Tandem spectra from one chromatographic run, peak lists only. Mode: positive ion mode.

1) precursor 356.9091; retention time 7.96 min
(90.9771,1.00)|(220.9343,0.82)|(287.8847,0.02)|(288.9214,0.36)

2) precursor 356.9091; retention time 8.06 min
(90.9771,1.00)|(220.9345,0.87)|(287.8841,0.03)|(288.9217,0.34)

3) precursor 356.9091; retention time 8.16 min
(90.9771,1.00)|(220.9345,0.76)|(287.8855,0.02)|(288.9217,0.34)

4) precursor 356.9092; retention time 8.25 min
(90.9771,1.00)|(220.9344,0.89)|(287.8850,0.03)|(288.9220,0.35)

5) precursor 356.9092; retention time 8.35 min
(89.0603,0.02)|(90.9771,1.00)|(220.9344,0.81)|(287.8849,0.03)|(288.9218,0.36)

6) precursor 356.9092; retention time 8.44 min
(90.9771,1.00)|(220.9343,0.88)|(287.8864,0.02)|(288.9216,0.42)

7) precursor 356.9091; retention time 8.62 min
(90.9771,1.00)|(220.9342,0.87)|(287.8841,0.02)|(288.9216,0.36)

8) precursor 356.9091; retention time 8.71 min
(90.9771,1.00)|(220.9344,0.88)|(287.8849,0.03)|(288.9216,0.42)

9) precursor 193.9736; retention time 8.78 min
(102.0222,0.16)|(111.9685,0.43)|(129.9785,0.23)|(130.0167,0.75)|(135.0440,1.00)|(141.9703,0.33)|(148.0269,0.14)|(152.9467,0.40)|(170.9573,0.79)|(170.9727,0.45)

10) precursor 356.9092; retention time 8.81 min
(89.0602,0.02)|(90.9771,1.00)|(220.9344,0.80)|(288.9219,0.32)

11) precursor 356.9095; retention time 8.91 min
(90.9771,1.00)|(220.9344,0.80)|(288.9217,0.34)

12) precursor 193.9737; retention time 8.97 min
(111.9684,0.27)|(129.9785,0.14)|(130.0169,0.57)|(135.0441,1.00)|(141.9700,0.24)|(142.9783,0.18)|(148.0275,0.12)|(152.9468,0.38)|(170.9575,0.48)|(170.9729,0.43)

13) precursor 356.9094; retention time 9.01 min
(90.9771,1.00)|(220.9345,0.88)|(288.9219,0.38)

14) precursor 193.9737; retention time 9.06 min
(111.9687,0.32)|(129.9790,0.14)|(130.0166,0.59)|(135.0441,1.00)|(141.9703,0.22)|(142.9779,0.13)|(152.9471,0.29)|(170.9578,0.55)|(170.9734,0.26)|(193.9740,0.13)

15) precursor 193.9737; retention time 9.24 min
(102.0220,0.11)|(111.9686,0.27)|(112.0067,0.13)|(130.0166,0.64)|(135.0441,1.00)|(141.9703,0.19)|(148.0273,0.17)|(152.9473,0.30)|(170.9577,0.50)|(170.9731,0.25)

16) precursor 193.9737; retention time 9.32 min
(111.9682,0.24)|(112.0060,0.10)|(130.0167,0.65)|(135.0442,1.00)|(141.9701,0.14)|(142.9779,0.12)|(148.0271,0.14)|(152.9471,0.26)|(170.9572,0.33)|(170.9728,0.28)

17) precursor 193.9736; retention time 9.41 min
(101.1261,0.08)|(102.0219,0.08)|(111.9687,0.26)|(112.0066,0.10)|(130.0168,0.51)|(135.0441,1.00)|(152.9474,0.20)|(170.9587,0.35)|(170.9719,0.12)|(193.9745,0.10)

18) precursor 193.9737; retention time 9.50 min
(102.0222,0.09)|(111.9683,0.16)|(130.0168,0.69)|(135.0440,1.00)|(148.0269,0.13)|(149.0597,0.08)|(152.9470,0.25)|(164.0771,0.06)|(170.9572,0.32)|(170.9715,0.13)

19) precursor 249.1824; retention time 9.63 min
(84.9602,0.20)|(85.0652,0.01)|(102.9708,0.03)|(124.0867,0.01)|(125.9865,0.11)|(143.9969,0.17)|(165.0912,0.02)|(167.0132,0.02)|(213.0722,0.01)|(249.1824,1.00)

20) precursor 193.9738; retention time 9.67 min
(111.9687,0.23)|(129.9793,0.14)|(130.0168,0.58)|(135.0439,1.00)|(148.0269,0.10)|(152.9469,0.16)|(153.0655,0.08)|(170.9578,0.27)|(170.9719,0.15)|(188.9681,0.10)

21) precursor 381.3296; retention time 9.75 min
(113.0175,0.01)|(129.0479,0.13)|(131.0274,0.02)|(145.0427,0.16)|(147.0224,0.01)|(347.2870,0.02)|(363.2369,0.01)|(363.3185,0.07)|(365.2991,0.03)|(381.3294,1.00)

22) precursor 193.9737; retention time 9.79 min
(111.9690,0.18)|(129.9788,0.15)|(130.0168,0.45)|(135.0440,1.00)|(148.0275,0.13)|(149.0588,0.09)|(152.9472,0.16)|(170.9578,0.22)|(170.9718,0.09)|(171.0380,0.09)

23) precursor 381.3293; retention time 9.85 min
(113.0164,0.01)|(129.0480,0.13)|(131.0272,0.02)|(145.0427,0.18)|(147.0221,0.01)|(345.2735,0.01)|(347.2875,0.02)|(363.3185,0.06)|(365.2974,0.03)|(381.3291,1.00)

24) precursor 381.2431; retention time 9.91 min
(113.0172,0.02)|(129.0480,0.19)|(131.0276,0.03)|(145.0428,0.22)|(147.0221,0.02)|(347.2879,0.04)|(363.2353,0.03)|(363.3180,0.11)|(365.2987,0.07)|(381.2445,1.00)

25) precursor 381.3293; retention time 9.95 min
(113.0169,0.01)|(129.0480,0.11)|(131.0273,0.02)|(145.0428,0.15)|(147.0215,0.01)|(347.2886,0.03)|(363.2342,0.02)|(363.3192,0.08)|(365.2982,0.04)|(381.3292,1.00)

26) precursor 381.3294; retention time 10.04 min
(95.0165,0.01)|(113.0166,0.01)|(129.0479,0.13)|(131.0271,0.02)|(145.0428,0.16)|(147.0220,0.01)|(347.2870,0.02)|(363.3186,0.07)|(365.2984,0.03)|(381.3292,1.00)

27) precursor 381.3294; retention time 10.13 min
(113.0169,0.01)|(129.0480,0.13)|(131.0271,0.02)|(145.0427,0.15)|(147.0217,0.01)|(347.2882,0.02)|(363.3185,0.05)|(365.2979,0.03)|(381.3292,1.00)

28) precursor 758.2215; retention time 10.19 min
(91.0579,0.27)|(149.0447,0.13)|(167.0554,0.38)|(225.0429,0.16)|(239.0947,0.23)|(299.0614,1.00)|(344.9769,0.16)|(355.0702,0.11)|(359.0279,0.36)|(415.0360,0.13)

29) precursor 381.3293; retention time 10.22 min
(113.0170,0.01)|(129.0480,0.12)|(131.0274,0.02)|(145.0427,0.16)|(147.0222,0.01)|(345.2707,0.01)|(347.2874,0.04)|(363.3191,0.07)|(365.2978,0.03)|(381.3293,1.00)

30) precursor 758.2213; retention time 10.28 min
(91.0579,0.28)|(149.0448,0.14)|(167.0553,0.36)|(225.0429,0.20)|(239.0948,0.24)|(299.0615,1.00)|(344.9764,0.15)|(355.0692,0.14)|(359.0280,0.36)|(415.0368,0.15)

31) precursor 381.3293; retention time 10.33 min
(95.0159,0.01)|(113.0169,0.01)|(129.0480,0.13)|(131.0273,0.02)|(145.0427,0.17)|(147.0220,0.01)|(347.2879,0.02)|(363.3174,0.06)|(365.2974,0.03)|(381.3293,1.00)

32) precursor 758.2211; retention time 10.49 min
(91.0579,0.30)|(149.0448,0.14)|(167.0554,0.32)|(225.0428,0.20)|(239.0947,0.23)|(299.0615,1.00)|(344.9762,0.16)|(355.0696,0.12)|(359.0281,0.39)|(415.0364,0.12)

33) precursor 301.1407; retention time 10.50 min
(81.9945,0.03)|(103.0400,0.07)|(104.0432,0.06)|(109.1016,0.04)|(164.9218,0.05)|(240.2322,0.19)|(255.2100,0.05)|(285.2668,0.04)|(301.1408,1.00)

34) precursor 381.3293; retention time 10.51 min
(113.0166,0.01)|(129.0480,0.11)|(131.0271,0.02)|(145.0427,0.15)|(325.1794,0.01)|(345.2713,0.01)|(347.2886,0.02)|(363.3187,0.07)|(365.2976,0.03)|(381.3293,1.00)

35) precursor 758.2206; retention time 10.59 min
(91.0578,0.28)|(149.0448,0.15)|(167.0554,0.33)|(225.0428,0.18)|(239.0947,0.24)|(299.0615,1.00)|(344.9761,0.14)|(355.0697,0.13)|(359.0281,0.37)|(415.0364,0.13)

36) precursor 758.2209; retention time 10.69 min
(91.0578,0.29)|(149.0447,0.15)|(167.0553,0.33)|(225.0427,0.18)|(239.0947,0.25)|(299.0614,1.00)|(344.9760,0.15)|(355.0695,0.13)|(359.0280,0.39)|(415.0364,0.13)

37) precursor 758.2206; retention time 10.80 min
(91.0578,0.30)|(149.0447,0.16)|(167.0553,0.35)|(225.0426,0.20)|(239.0946,0.26)|(299.0613,1.00)|(344.9760,0.15)|(355.0694,0.13)|(359.0279,0.37)|(415.0361,0.13)

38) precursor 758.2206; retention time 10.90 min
(91.0577,0.22)|(149.0447,0.17)|(167.0552,0.31)|(225.0426,0.19)|(239.0945,0.24)|(299.0612,1.00)|(344.9758,0.15)|(355.0693,0.15)|(359.0278,0.38)|(415.0359,0.13)

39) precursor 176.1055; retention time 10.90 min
(82.0531,0.10)|(93.0452,0.04)|(94.0530,0.13)|(95.0608,0.05)|(108.0685,0.04)|(134.0713,0.45)|(135.0791,1.00)|(136.0743,0.03)|(153.0896,0.05)|(176.1057,0.47)

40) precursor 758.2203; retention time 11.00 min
(91.0577,0.22)|(149.0446,0.19)|(167.0552,0.32)|(225.0425,0.19)|(239.0945,0.24)|(299.0612,1.00)|(344.9758,0.15)|(355.0693,0.15)|(359.0278,0.38)|(415.0361,0.13)

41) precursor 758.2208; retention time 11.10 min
(91.0578,0.19)|(149.0447,0.19)|(167.0553,0.29)|(225.0426,0.18)|(239.0946,0.24)|(299.0613,1.00)|(344.9759,0.15)|(355.0695,0.15)|(359.0279,0.38)|(415.0362,0.13)

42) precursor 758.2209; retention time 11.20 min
(91.0578,0.20)|(149.0447,0.21)|(167.0553,0.30)|(225.0426,0.19)|(239.0946,0.25)|(299.0613,1.00)|(344.9759,0.16)|(355.0695,0.14)|(359.0279,0.38)|(415.0362,0.14)

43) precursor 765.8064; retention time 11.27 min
(301.0591,0.03)|(302.0595,0.03)|(382.4041,0.55)|(383.4075,1.00)|(384.4108,0.50)

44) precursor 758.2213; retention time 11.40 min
(91.0578,0.22)|(149.0447,0.20)|(167.0553,0.32)|(225.0426,0.19)|(239.0947,0.25)|(299.0613,1.00)|(344.9760,0.16)|(355.0695,0.14)|(359.0280,0.37)|(415.0362,0.13)

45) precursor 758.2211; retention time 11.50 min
(91.0577,0.25)|(149.0447,0.18)|(167.0552,0.34)|(225.0426,0.19)|(239.0946,0.25)|(299.0613,1.00)|(344.9759,0.15)|(355.0694,0.14)|(359.0278,0.39)|(415.0361,0.13)

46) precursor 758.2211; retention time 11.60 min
(91.0578,0.27)|(149.0447,0.16)|(167.0553,0.33)|(225.0426,0.19)|(239.0946,0.25)|(299.0613,1.00)|(344.9760,0.15)|(355.0695,0.14)|(359.0279,0.38)|(415.0362,0.14)

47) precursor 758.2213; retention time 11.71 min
(91.0578,0.29)|(149.0447,0.15)|(167.0553,0.33)|(225.0426,0.19)|(239.0947,0.25)|(299.0613,1.00)|(344.9760,0.15)|(355.0695,0.13)|(359.0280,0.38)|(415.0362,0.13)

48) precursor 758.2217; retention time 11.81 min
(91.0578,0.28)|(149.0448,0.16)|(167.0554,0.33)|(225.0428,0.18)|(239.0948,0.24)|(299.0616,1.00)|(344.9762,0.15)|(355.0698,0.14)|(359.0282,0.39)|(415.0365,0.13)

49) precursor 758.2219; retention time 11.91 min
(91.0579,0.30)|(149.0449,0.15)|(167.0554,0.33)|(225.0429,0.19)|(239.0948,0.25)|(299.0616,1.00)|(344.9764,0.14)|(355.0698,0.13)|(359.0283,0.38)|(415.0366,0.13)

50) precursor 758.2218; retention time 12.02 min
(91.0579,0.29)|(149.0449,0.15)|(167.0555,0.35)|(225.0429,0.19)|(239.0949,0.26)|(299.0617,1.00)|(344.9763,0.15)|(355.0698,0.14)|(359.0284,0.39)|(415.0368,0.13)

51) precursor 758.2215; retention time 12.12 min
(91.0579,0.29)|(149.0448,0.15)|(167.0554,0.35)|(225.0427,0.19)|(239.0948,0.24)|(299.0616,1.00)|(344.9763,0.15)|(355.0697,0.12)|(359.0282,0.39)|(415.0366,0.13)

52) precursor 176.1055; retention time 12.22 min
(82.0530,0.10)|(93.0451,0.05)|(94.0529,0.12)|(95.0607,0.05)|(108.0684,0.05)|(134.0712,0.45)|(135.0789,1.00)|(136.0740,0.04)|(153.0894,0.05)|(176.1055,0.46)

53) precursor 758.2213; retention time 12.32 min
(91.0578,0.27)|(149.0448,0.14)|(167.0553,0.33)|(225.0427,0.17)|(239.0947,0.24)|(299.0614,1.00)|(344.9761,0.15)|(355.0696,0.13)|(359.0281,0.38)|(415.0365,0.14)

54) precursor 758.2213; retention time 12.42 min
(91.0578,0.29)|(149.0448,0.15)|(167.0553,0.34)|(225.0427,0.19)|(239.0947,0.24)|(299.0615,1.00)|(344.9761,0.15)|(355.0696,0.14)|(359.0281,0.37)|(415.0365,0.14)

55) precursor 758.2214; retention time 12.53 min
(91.0578,0.32)|(149.0448,0.15)|(167.0554,0.34)|(225.0427,0.19)|(239.0948,0.26)|(299.0615,1.00)|(344.9763,0.14)|(355.0696,0.14)|(359.0282,0.38)|(415.0364,0.13)

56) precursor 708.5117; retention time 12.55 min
(327.0776,0.11)|(383.1406,0.29)|(439.2031,0.56)|(495.2657,1.00)|(551.3284,0.46)|(607.3911,0.51)|(663.4534,0.40)

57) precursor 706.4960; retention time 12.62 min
(255.2316,0.43)|(269.2473,0.08)|(283.2629,1.00)|(327.0782,0.09)|(383.1405,0.18)|(439.2032,0.38)|(495.2657,0.65)|(551.3282,0.31)|(607.3907,0.32)|(663.4524,0.19)

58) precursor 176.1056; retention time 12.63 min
(82.0530,0.09)|(93.0451,0.04)|(94.0529,0.12)|(95.0607,0.05)|(108.0684,0.05)|(109.0398,0.03)|(134.0712,0.43)|(135.0789,1.00)|(153.0894,0.05)|(176.1055,0.46)

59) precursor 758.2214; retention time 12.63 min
(91.0579,0.32)|(149.0449,0.15)|(167.0554,0.36)|(225.0428,0.19)|(239.0948,0.25)|(299.0615,1.00)|(344.9762,0.15)|(355.0696,0.12)|(359.0282,0.38)|(415.0365,0.13)

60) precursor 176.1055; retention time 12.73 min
(82.0531,0.09)|(93.0451,0.04)|(94.0530,0.12)|(95.0608,0.05)|(108.0685,0.05)|(134.0713,0.44)|(135.0790,1.00)|(136.0742,0.03)|(153.0895,0.05)|(176.1056,0.44)

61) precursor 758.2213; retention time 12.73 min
(91.0578,0.30)|(149.0448,0.16)|(167.0553,0.33)|(225.0428,0.18)|(239.0948,0.23)|(299.0615,1.00)|(344.9760,0.15)|(355.0695,0.14)|(359.0281,0.36)|(415.0363,0.13)

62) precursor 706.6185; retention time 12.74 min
(85.1017,0.04)|(89.0602,0.05)|(169.0471,0.02)|(255.2316,0.45)|(269.2473,0.07)|(283.2629,1.00)|(439.2025,0.03)|(495.2646,0.06)|(551.3265,0.03)|(607.3914,0.03)

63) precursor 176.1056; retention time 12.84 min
(82.0531,0.07)|(93.0451,0.04)|(94.0529,0.12)|(95.0608,0.04)|(108.0685,0.04)|(134.0712,0.44)|(135.0790,1.00)|(136.0742,0.03)|(153.0895,0.05)|(176.1056,0.45)

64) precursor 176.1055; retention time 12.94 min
(82.0530,0.07)|(93.0451,0.04)|(94.0529,0.12)|(95.0607,0.04)|(108.0684,0.05)|(109.0398,0.03)|(134.0712,0.45)|(135.0789,1.00)|(153.0894,0.06)|(176.1055,0.44)

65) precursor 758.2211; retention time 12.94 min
(91.0578,0.26)|(149.0448,0.15)|(167.0554,0.31)|(225.0427,0.19)|(239.0948,0.25)|(299.0616,1.00)|(344.9759,0.14)|(355.0695,0.13)|(359.0282,0.37)|(415.0365,0.13)

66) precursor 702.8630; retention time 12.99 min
(90.9771,0.43)|(158.9640,0.53)|(226.9514,1.00)|(294.9390,0.06)|(362.9260,0.17)|(430.9144,0.04)

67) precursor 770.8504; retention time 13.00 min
(90.9771,0.37)|(158.9640,0.52)|(226.9514,1.00)|(294.9386,0.07)|(362.9260,0.21)|(430.9137,0.09)

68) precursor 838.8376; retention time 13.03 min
(90.9771,0.21)|(158.9640,0.31)|(216.9227,0.02)|(220.9350,0.02)|(226.9514,1.00)|(294.9387,0.08)|(362.9260,0.38)|(430.9137,0.35)|(498.9025,0.04)

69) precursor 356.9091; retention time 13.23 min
(90.9772,1.00)|(220.9346,0.76)|(287.8850,0.19)|(288.9216,0.36)

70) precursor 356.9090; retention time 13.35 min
(90.9771,1.00)|(220.9345,0.80)|(287.8850,0.20)|(288.9217,0.37)|(305.8951,0.02)

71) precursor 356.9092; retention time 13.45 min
(90.9771,1.00)|(220.9344,0.79)|(287.8852,0.17)|(288.9217,0.36)|(305.8963,0.02)

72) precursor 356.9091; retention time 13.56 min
(90.9772,1.00)|(220.9345,0.82)|(287.8845,0.11)|(288.9217,0.38)

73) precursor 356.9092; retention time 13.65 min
(90.9771,1.00)|(220.9344,0.88)|(287.8849,0.12)|(288.9216,0.36)

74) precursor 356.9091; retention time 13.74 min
(90.9771,1.00)|(220.9343,0.78)|(287.8854,0.10)|(288.9217,0.35)

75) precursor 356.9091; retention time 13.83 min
(90.9771,1.00)|(220.9344,0.75)|(287.8842,0.06)|(288.9216,0.34)

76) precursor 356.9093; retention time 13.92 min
(90.9771,1.00)|(220.9344,0.81)|(287.8831,0.05)|(288.9217,0.36)

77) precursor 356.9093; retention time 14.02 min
(90.9772,1.00)|(220.9345,0.81)|(287.8847,0.06)|(288.9218,0.33)

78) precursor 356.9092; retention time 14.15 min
(90.9771,1.00)|(220.9345,0.91)|(287.8854,0.05)|(288.9219,0.38)

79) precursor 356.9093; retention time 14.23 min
(90.9772,1.00)|(220.9345,0.86)|(287.8857,0.07)|(288.9216,0.38)|(315.8847,0.02)

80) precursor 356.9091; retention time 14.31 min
(90.9771,1.00)|(220.9344,0.87)|(287.8847,0.07)|(288.9215,0.39)

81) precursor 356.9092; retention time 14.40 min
(90.9771,1.00)|(220.9344,0.80)|(287.8857,0.07)|(288.9218,0.36)

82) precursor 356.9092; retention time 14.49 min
(90.9771,1.00)|(220.9345,0.79)|(287.8842,0.07)|(288.9219,0.36)

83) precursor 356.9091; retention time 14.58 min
(90.9771,1.00)|(220.9344,0.76)|(287.8864,0.05)|(288.9216,0.41)|(315.8848,0.03)

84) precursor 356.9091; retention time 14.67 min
(90.9771,1.00)|(220.9345,0.87)|(287.8831,0.07)|(288.9218,0.35)

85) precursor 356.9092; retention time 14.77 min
(90.9772,1.00)|(220.9345,0.77)|(287.8851,0.05)|(288.9216,0.35)

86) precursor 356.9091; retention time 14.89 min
(90.9771,1.00)|(220.9345,0.77)|(287.8840,0.06)|(288.9216,0.32)

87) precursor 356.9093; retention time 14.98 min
(90.9771,1.00)|(220.9345,0.86)|(287.8849,0.05)|(288.9218,0.35)|(288.9537,0.02)

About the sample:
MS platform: Q Exactive
Run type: standard
Material: standard 7-carboxy-L-NGG
Method: Q Exactive, positive mode, top5 DDA
Title: Pseudonitzschia Cell Extracts 191228
Repository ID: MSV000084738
